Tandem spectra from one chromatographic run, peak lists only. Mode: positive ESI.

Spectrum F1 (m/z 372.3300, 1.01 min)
TOP: 327.2565,334.2825,355.2604,356.1152. HIGH: 242.2857,259.2312,336.1265. MID: 260.1968,291.2959,337.2433.

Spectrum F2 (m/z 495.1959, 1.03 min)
TOP: 331.1333,377.0948,387.1963,433.1575. HIGH: 181.0275,369.1850. MID: 117.0111,313.1228,409.1205,465.1854.

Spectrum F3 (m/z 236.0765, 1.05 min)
TOP: 124.0875,189.8826,210.9191,212.8982,213.8490,218.2007,219.0484,227.9275. HIGH: 135.8529,194.0945.

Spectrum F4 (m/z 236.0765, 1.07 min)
TOP: 218.2517,219.0097. MID: 109.1009,159.0141,180.1057,194.1638,201.1099,217.1513. LOW: 83.0125,135.1033.

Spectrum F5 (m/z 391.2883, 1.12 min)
TOP: 148.9922,279.1307. HIGH: 166.9563,261.0831. MID: 305.9790,373.2072,374.0267. LOW: 306.9875,331.3524,359.2974.

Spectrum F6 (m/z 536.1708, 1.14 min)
TOP: 299.0641. HIGH: 149.0461,281.0535,415.0401. MID: 167.0566,221.0864,223.0656,341.0222,344.9790,359.0305.

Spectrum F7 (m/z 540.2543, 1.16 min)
TOP: 433.1575,465.1837,495.1942. HIGH: 369.1853,387.1960,409.1204. MID: 331.1329,377.0935,439.1323. LOW: 313.1232.

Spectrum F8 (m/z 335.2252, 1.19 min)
TOP: 317.2612. HIGH: 303.1154. MID: 121.0295,128.9541,149.0243,166.0832,186.7817,244.7254,275.1224,277.1826.

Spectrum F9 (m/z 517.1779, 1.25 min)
TOP: 517.1769. MID: 409.1779,455.1389. LOW: 410.1815,456.1439,480.7544,487.1653.

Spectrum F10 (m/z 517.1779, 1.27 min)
TOP: 409.2477,455.2085,487.2085,499.0806. HIGH: 456.2089,488.3008,508.5724. MID: 410.3714,485.4136,500.1434.

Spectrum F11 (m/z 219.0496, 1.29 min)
TOP: 140.8693. HIGH: 145.1151,163.1788,201.2166. MID: 133.0898,149.0580,161.0853,191.1870,192.8553. LOW: 178.1046.

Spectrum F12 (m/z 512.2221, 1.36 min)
TOP: 494.1187,495.1904. HIGH: 503.5044. MID: 452.0949,468.0807,468.8270,476.3668,480.2715,490.7112,501.5111.

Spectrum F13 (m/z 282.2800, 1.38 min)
TOP: 247.2606,265.2213. MID: 128.1263,177.2266,237.2246,264.2299. LOW: 111.1512,142.1261,156.1993,163.1285.

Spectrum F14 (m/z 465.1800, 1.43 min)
TOP: 331.1328,387.1959,433.1574. HIGH: 377.0944,465.1826. MID: 117.0110,213.0536,259.0146,369.1857,409.1201.

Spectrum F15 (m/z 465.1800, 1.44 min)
TOP: 387.1645,433.1326. HIGH: 409.0648. MID: 258.9135. LOW: 213.0312,331.1421,369.1451,377.0786,420.4384,448.0314.

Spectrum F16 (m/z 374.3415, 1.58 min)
TOP: 311.2083,329.1074. HIGH: 283.0453,301.0666,318.0479,343.1134,346.2103,356.1603,357.0422. MID: 239.1502.

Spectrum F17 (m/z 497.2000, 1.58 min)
TOP: 389.2018,435.1630,467.1894. HIGH: 332.1356,333.1384,371.1915,379.0989,411.1255,497.2000. MID: 331.1337.

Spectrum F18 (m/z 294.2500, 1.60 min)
TOP: 277.2184. MID: 249.2235,259.2080. LOW: 165.1288,231.2119,241.1967.

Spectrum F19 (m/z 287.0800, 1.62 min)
TOP: 177.0690,287.0833. MID: 125.0007,160.9776,222.9706,224.9673. LOW: 97.0057,98.9851,162.9749.

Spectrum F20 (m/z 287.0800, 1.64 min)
TOP: 177.0410. HIGH: 223.0833,245.0171,269.1543. MID: 175.2178,186.9292,201.0916,225.0257,241.2755,270.2216.

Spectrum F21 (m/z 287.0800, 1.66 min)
TOP: 177.0952,269.2270. HIGH: 243.1519,251.0808. MID: 189.0466,217.1401,224.9668,246.2151,270.1226,278.7772.

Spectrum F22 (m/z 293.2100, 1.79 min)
TOP: 275.1786. HIGH: 247.2456,276.2163. MID: 191.0610,209.1446,235.1627,237.2293,257.2849,261.1440,277.2141.

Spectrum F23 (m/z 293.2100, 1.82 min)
TOP: 275.1578. HIGH: 237.1337,276.2759. MID: 235.0864,240.1850,257.1385,261.1364,265.1949,277.3030,284.2094.

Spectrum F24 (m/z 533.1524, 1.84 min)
TOP: 503.2688,515.1117. HIGH: 425.2635,428.0537,447.8050,448.9062,488.9159,515.8676. MID: 215.0272,478.7452.

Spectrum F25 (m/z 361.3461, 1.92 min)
TOP: 316.2677. MID: 315.3515,317.0268,329.2444,343.0853,344.1581. LOW: 255.1644,298.3176,301.1567,303.1455.

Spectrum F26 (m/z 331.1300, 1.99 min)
TOP: 175.0125,253.0146,275.0757. HIGH: 231.0188,255.0334,313.1606. MID: 227.0584,285.2411,314.0154,321.7892.

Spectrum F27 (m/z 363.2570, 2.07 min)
TOP: 247.1299. HIGH: 149.0437,265.1326,316.2917,318.1676,345.2844,346.0932. MID: 250.2744,279.0757,307.2063.

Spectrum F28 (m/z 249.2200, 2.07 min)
TOP: 249.2231. HIGH: 217.0877. MID: 124.0766,193.0662,231.2127. LOW: 96.0805,161.0969,179.1442,193.1629,231.1391.

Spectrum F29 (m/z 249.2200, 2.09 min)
TOP: 231.2141. HIGH: 217.1102,221.1988. MID: 124.1284,147.1938,161.2063,179.1560,189.0685,207.1036,232.1328.

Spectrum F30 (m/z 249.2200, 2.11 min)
TOP: 231.1537. HIGH: 189.2170,193.1820. MID: 118.0989,163.1072,167.1971,176.1113,205.2033,217.1510,221.2706.

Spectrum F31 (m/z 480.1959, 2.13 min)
TOP: 463.2195. HIGH: 424.1340,451.1967,462.0603. MID: 420.1780,425.2491,435.4969,436.1875,452.1768,464.1916.

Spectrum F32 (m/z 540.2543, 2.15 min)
TOP: 465.1844,495.1949. HIGH: 387.1963,409.1210,433.1579. MID: 331.1333,369.1859,377.0947,439.1319. LOW: 313.1224.

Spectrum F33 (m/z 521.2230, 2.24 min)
TOP: 504.2437. MID: 460.9439,463.2110,469.9879,499.5749,502.8281,512.3203. LOW: 418.0586,448.1754,487.3417.

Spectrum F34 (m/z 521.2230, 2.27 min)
TOP: 504.2599. HIGH: 463.0688,503.1700. MID: 401.3215,448.3142,477.0609,502.5697,505.3638. LOW: 483.8117,489.8795.

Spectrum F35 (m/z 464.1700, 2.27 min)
TOP: 408.1078,464.1714. MID: 275.0102,276.0137,351.0423,352.0438,407.1050. LOW: 183.0422,229.0031,378.0956.

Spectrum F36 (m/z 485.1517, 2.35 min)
TOP: 455.2185. HIGH: 466.9885,468.0598. MID: 425.3690,434.3434,436.6915,449.1648,453.1543,456.1268,475.9929.

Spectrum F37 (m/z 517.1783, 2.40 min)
TOP: 409.1782,517.1766. HIGH: 455.1390. MID: 410.1821,456.1433,487.1674. LOW: 102.1368,234.7907,328.9865,371.0862.

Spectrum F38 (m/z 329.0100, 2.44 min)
TOP: 250.9449,252.9055. MID: 174.9860,177.0269,311.1845. LOW: 172.1853,187.0844,253.8874,269.2109,285.3134.

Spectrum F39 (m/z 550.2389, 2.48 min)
TOP: 463.1906,505.0889,506.1058,532.3491,533.2577. HIGH: 433.3570,464.0059,507.0959,541.2834,541.9966.

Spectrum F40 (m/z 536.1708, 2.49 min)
TOP: 299.0639. HIGH: 149.0459,281.0532,415.0398. MID: 167.0567,221.0858,223.0652,239.0973,344.9789,359.0303.

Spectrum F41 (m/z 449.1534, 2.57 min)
TOP: 393.0890. HIGH: 337.0259,449.1493. MID: 219.9731,260.9953,373.1503,394.0517. LOW: 176.0743,294.3033,332.7000.

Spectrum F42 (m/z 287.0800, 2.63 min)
TOP: 177.0689,287.0832. MID: 125.0009,160.9776,222.9710,224.9675. LOW: 97.0057,98.9846,111.0211,162.9748.

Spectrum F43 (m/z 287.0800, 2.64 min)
TOP: 177.0978. HIGH: 223.0153,269.2084. MID: 99.1114,187.0274,189.0654,231.1357,241.2186,242.2421,242.9651.

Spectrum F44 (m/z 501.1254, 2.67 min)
TOP: 457.1044,483.3582. HIGH: 319.2050,427.4349,443.2092,456.3757,463.5424,485.6836,491.2690,492.9992.

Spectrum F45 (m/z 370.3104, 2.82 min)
TOP: 334.2864,352.1949,353.2620. HIGH: 325.1330,326.1404,329.0440,355.1404,360.7797. MID: 230.2006,308.1716.

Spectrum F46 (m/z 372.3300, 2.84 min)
TOP: 327.2662,355.2392,356.2317. HIGH: 246.1513,260.1650,309.2853,317.1454,330.0261,354.0857. MID: 340.2826.

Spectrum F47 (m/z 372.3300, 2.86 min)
TOP: 327.2831,354.1747,355.1696,356.1143. HIGH: 187.1363,242.2972,260.2155,309.2489,328.1638,336.3259.

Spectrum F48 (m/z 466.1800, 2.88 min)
TOP: 410.0906,449.2293. HIGH: 409.1350. MID: 429.4158,434.1115,448.0948,450.0514. LOW: 408.1255,420.7673,457.2299.

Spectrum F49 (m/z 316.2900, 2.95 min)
TOP: 284.1233,298.2933. HIGH: 299.1760. MID: 225.2549,242.1949,256.0773,280.2909,287.9391,307.7499,316.2865.

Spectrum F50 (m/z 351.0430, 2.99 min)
TOP: 177.0338,321.0228. HIGH: 291.1295,319.1654,333.1409. MID: 83.1010,141.0896,147.0345,305.1349,321.7926.

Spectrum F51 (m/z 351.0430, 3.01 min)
TOP: 321.0920. HIGH: 176.9761,333.2935. MID: 147.0140,175.0160,227.0874,247.0782,266.9826,291.1097,319.1941.

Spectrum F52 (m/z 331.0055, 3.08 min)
TOP: 98.9850. MID: 108.0452,174.9932,175.0172,176.9908. LOW: 109.9765,135.8933,149.1386,317.8813,319.8864.

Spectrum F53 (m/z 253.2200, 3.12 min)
TOP: 235.1760. MID: 176.9688,197.2112,207.2418,221.2737. LOW: 123.1353,170.9079,175.1732,193.2441,225.2583.

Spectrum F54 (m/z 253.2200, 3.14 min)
TOP: 235.1869. MID: 175.0628,177.1102,207.2089,217.2561. LOW: 191.1891,197.1886,211.2457,225.1757,236.1187.

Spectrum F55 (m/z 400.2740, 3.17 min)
TOP: 300.2837,323.1417,368.2346,381.9718,382.9476. HIGH: 199.1951,299.2782,310.3367,355.2461,356.9221.

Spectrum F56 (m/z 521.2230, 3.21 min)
TOP: 503.1113,504.3203. HIGH: 477.0622,512.1331. MID: 424.9281,436.1762,437.1287,485.3989,488.9026,490.7530.

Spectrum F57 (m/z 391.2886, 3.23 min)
TOP: 148.9650,279.1183. HIGH: 113.1226. MID: 71.1024,167.0228,261.0934,331.0311,372.9094,374.0331. LOW: 382.9390.

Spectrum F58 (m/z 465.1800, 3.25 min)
TOP: 409.1108,465.1736. HIGH: 277.0151,408.1097. MID: 275.0105,276.0129,352.0452,353.0459. LOW: 246.3096,310.3582.

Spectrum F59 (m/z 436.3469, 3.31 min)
TOP: 391.3071. HIGH: 418.2111. MID: 324.1552,324.9974,327.3275,373.0939,393.1133,395.0930,407.3680,419.2466.

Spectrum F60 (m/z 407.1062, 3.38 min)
TOP: 351.0443. MID: 177.0429,377.1748. LOW: 146.9837,239.0635,321.0445,351.9760,359.2693,389.0810.

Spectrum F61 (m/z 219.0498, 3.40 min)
TOP: 141.0338. HIGH: 141.9056,201.2046. MID: 133.1522,163.0789,169.1218,178.9122,193.0246.

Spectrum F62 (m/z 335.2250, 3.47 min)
TOP: 317.1563. HIGH: 204.9801,318.3176. MID: 113.0914,149.0024,223.1189,233.0247,289.2253,290.9426,307.1418.

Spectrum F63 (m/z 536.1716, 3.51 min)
TOP: 149.0460,299.0641. HIGH: 281.0535,415.0399. MID: 167.0569,221.0860,223.0647,341.0201,344.9783,359.0312.

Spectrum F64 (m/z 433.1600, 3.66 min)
TOP: 320.9434,377.1152. HIGH: 244.9826,279.1351,322.8836. MID: 215.2192,322.0197,378.0161,415.1631,416.2867.

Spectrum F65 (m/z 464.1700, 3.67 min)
TOP: 408.1086,464.1709. HIGH: 229.0043,275.0107,407.1070. MID: 147.0233,183.0425,276.0137,352.0432,435.1704.

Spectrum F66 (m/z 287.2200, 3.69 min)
TOP: 177.0690. HIGH: 224.9674. MID: 98.9850,125.0009,160.9776,162.9747,222.9701. LOW: 97.0051,116.0535,186.9927.

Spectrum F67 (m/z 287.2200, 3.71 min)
TOP: 177.1096,269.2434. HIGH: 223.0302,242.2605,245.2610,259.2380,270.2491. MID: 178.0434,231.2747,242.9994.

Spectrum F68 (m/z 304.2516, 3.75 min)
TOP: 286.2016,287.0531. HIGH: 97.0327,133.0289,136.8794,259.2556. MID: 228.2201,241.2199,245.8607,269.0529.

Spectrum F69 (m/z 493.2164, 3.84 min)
TOP: 369.1850,407.1408,463.2046. HIGH: 493.2146. MID: 177.0686,181.0267,283.1124,313.1213,437.1510. LOW: 128.9543.

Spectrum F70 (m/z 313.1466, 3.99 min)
TOP: 271.2053,295.1995. HIGH: 151.1644,205.1324,213.0527,253.2391,269.0963,281.1829,285.2546. MID: 267.2054.

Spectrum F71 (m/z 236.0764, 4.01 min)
TOP: 218.2337,219.1576. HIGH: 195.0602. MID: 124.1280,135.0023,161.1419,192.1776,194.1012. LOW: 164.0074.

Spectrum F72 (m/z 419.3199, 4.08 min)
TOP: 127.0958,275.1363,401.0160. HIGH: 293.1962,359.3767,375.0584,402.2079. MID: 291.0279,345.0611,386.8817.

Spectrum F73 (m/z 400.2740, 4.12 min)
TOP: 300.1640. HIGH: 310.2787,356.2989,368.2038,382.0429,383.1179. MID: 199.0728,337.8752,355.2315,384.0244.

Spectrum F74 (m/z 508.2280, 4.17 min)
TOP: 463.2645,486.3910,490.0452. HIGH: 446.5201,449.0652,464.4027,465.1703,479.3370,480.2488,490.9424.

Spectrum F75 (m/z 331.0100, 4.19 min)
TOP: 252.9590. HIGH: 255.0433. MID: 176.9762,313.1300. LOW: 174.8911,183.2269,203.1703,253.8404,299.1574,310.8064.

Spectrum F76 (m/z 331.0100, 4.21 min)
TOP: 253.0394. HIGH: 255.0060. MID: 177.0516,313.1339. LOW: 175.0454,189.1790,286.2803,299.0837,314.3256,321.7691.

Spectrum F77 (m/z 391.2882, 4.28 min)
TOP: 149.0268,279.1440. HIGH: 113.0822. MID: 167.0253,261.0605,279.7675,373.1559,374.1180. LOW: 277.0350,347.1768.

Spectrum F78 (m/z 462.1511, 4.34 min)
TOP: 443.9504,445.0410. HIGH: 399.3391,418.0443,433.1681. MID: 327.1100,376.9585,401.3394,402.7790,446.7469.

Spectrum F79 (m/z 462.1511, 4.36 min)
TOP: 444.0065,445.1176. MID: 298.2697,331.0991,342.1535,346.3594,377.3640,426.0142,432.0168,453.3631.

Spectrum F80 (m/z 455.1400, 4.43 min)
TOP: 437.1491. HIGH: 377.0944,438.1145. MID: 217.7844,315.2586,346.1752,375.1605,411.9857,419.2017,446.9669.

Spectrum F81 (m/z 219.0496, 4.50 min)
TOP: 140.9480. HIGH: 191.1830. MID: 113.0220,139.9879,173.0394,190.1149,201.0850. LOW: 97.1234,149.1928,159.0727.

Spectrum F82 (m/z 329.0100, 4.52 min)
TOP: 98.9849. HIGH: 174.9935. MID: 116.0536,176.9900,252.9991,329.0096. LOW: 244.2059,245.1176,257.2466,302.2570.

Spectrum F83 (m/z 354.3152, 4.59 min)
TOP: 103.0762,285.0117. MID: 98.9761,106.8455,113.8635,119.0691,154.0916,163.1321,224.9257,346.9007.

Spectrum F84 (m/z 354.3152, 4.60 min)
TOP: 103.1098,175.0601,267.0289,336.2088,337.1616. HIGH: 309.2558. MID: 269.0482,291.0653,296.2644,308.2562.

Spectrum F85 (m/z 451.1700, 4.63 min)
TOP: 244.9749,395.0827. MID: 198.9832,433.2771. LOW: 147.1586,387.3539,394.2086,396.0066,415.2882,434.1306.

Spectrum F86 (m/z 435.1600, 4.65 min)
TOP: 322.9580,379.1225. HIGH: 281.1867,378.1107. MID: 228.9333,246.9602,321.0636,321.9907,324.9523,417.2557.

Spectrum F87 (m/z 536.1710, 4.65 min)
TOP: 149.0459,299.0638. HIGH: 167.0569,281.0527,344.9795. MID: 225.0441,359.0315,415.0394,478.1211,495.0812.

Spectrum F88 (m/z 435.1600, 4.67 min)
TOP: 323.0227,379.1507. HIGH: 281.1600,321.0045,324.9601,378.0530. MID: 228.9185,279.0837,280.1059,322.1176.

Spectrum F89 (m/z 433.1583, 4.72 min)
TOP: 377.0948. HIGH: 279.0465,320.9789. MID: 215.0912,223.0121,244.9516,335.1660. LOW: 159.0806,193.0120,226.9776.

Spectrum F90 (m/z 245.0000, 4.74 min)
TOP: 163.0523. HIGH: 203.0977,227.0718. MID: 85.0882,134.1735,147.1517,157.0876,181.1240,201.2375,217.1323.

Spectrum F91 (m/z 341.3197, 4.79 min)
TOP: 269.1759,323.2087. HIGH: 278.3317,309.1479. MID: 245.0719,251.2868,279.2355,283.7894,296.2421,325.2524.

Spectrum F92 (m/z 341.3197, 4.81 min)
TOP: 269.2426,278.2826. HIGH: 171.1708,235.1485,283.1678,293.1241,295.1426,299.8972,305.3664,309.2367.

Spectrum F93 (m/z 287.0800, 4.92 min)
TOP: 177.0689. HIGH: 287.0832. LOW: 97.0057,98.9849,111.0214,125.0009,160.9776,162.9749,222.9707,224.9674.

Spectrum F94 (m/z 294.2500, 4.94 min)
TOP: 277.2183. MID: 249.2232,259.2076. LOW: 147.1179,161.1337,165.1290,175.1495,231.2127,241.1967.

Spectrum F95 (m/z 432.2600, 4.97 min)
TOP: 377.0829. HIGH: 279.1027,321.0174. MID: 215.0922,223.0002,244.9937,387.1701. LOW: 159.0361,187.1257,226.9921.

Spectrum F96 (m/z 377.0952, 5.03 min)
TOP: 320.9951. HIGH: 279.0629. MID: 223.0483,345.0981,359.1955. LOW: 159.0242,215.1664,226.9746,244.9963,322.0170.

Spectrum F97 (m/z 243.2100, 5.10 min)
TOP: 159.1133,173.1990,187.1608. HIGH: 131.1131,133.1238,145.1341,147.1359,215.2201,225.1746. MID: 175.1943.

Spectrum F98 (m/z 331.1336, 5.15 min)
TOP: 174.9566,274.9910. HIGH: 231.0159. MID: 83.0234,180.9528,226.9664. LOW: 101.0641,252.9283,301.1518,313.1162.

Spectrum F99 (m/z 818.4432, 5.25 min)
TOP: 432.1794,700.6160,755.4775,796.6038,800.4548. HIGH: 672.4414,756.1899,759.6940,794.4523,801.3486.

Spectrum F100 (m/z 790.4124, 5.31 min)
TOP: 475.1572,685.0530,727.4562. HIGH: 404.0967,562.0151,667.3534,752.5841,763.2372,771.7695,772.5427.

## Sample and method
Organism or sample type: Mus musculus
Instrument: LTQ Orbitrap Velos
Preparation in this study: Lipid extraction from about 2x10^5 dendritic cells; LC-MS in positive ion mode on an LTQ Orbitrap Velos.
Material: dendritic cells
Time: 8 h
Method: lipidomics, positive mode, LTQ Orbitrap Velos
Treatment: West Nile virus wild type (WNV-NY)
Data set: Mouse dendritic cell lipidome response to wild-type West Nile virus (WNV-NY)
